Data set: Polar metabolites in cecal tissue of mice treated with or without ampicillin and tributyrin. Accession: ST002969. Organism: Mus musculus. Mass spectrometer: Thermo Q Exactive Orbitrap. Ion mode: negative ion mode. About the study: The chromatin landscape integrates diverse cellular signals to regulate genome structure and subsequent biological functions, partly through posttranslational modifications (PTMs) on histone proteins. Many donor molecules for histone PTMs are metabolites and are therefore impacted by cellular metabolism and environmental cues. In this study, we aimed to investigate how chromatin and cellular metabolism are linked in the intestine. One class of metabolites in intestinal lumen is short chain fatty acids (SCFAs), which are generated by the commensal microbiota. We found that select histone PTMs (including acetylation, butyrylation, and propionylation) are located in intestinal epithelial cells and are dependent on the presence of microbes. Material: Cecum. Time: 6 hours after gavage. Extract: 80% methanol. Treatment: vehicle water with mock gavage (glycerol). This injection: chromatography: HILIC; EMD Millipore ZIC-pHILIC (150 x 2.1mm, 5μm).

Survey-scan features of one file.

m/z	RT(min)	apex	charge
113.024	12.83	2.4e5	-
227.023	12.83	1.6e5	-
98.025	12.83	1.2e5	-
466.205	12.83	4.5e4	1
119.035	12.86	3.2e5	1
420.145	12.86	5.9e4	-
627.194	12.86	7.0e4	1
274.177	12.89	2.1e5	-
143.035	12.89	1.2e5	-
205.083	12.89	5.0e4	-
640.218	12.89	9.4e4	1
454.241	12.89	7.1e4	1
448.194	12.89	4.6e4	1
383.114	12.92	3.9e5	1
149.045	12.92	3.5e5	-
328.097	12.92	5.2e4	-
816.308	12.92	2.7e5	1
78.959	12.95	1.4e5	-
832.303	12.96	7.5e4	1
175.072	12.98	3.0e5	1
102.020	12.98	2.8e5	-
177.040	12.98	1.6e5	-
145.062	12.98	1.4e5	-
155.002	12.98	5.0e4	-
68.014	12.98	4.8e4	-
344.102	12.98	4.5e4	-
455.098	12.99	6.1e4	1
521.184	12.99	4.5e4	1
171.006	13.01	4.3e5	-
164.039	13.01	2.3e5	-
162.041	13.01	2.1e5	-
226.049	13.01	1.4e5	-
318.096	13.01	1.0e5	-
103.004	13.01	8.7e4	-
114.936	13.01	6.2e4	-
107.036	13.04	2.5e5	-
145.052	13.04	1.4e5	-
132.057	13.04	1.1e5	-
110.036	13.04	8.5e4	-
197.022	13.04	6.7e4	-
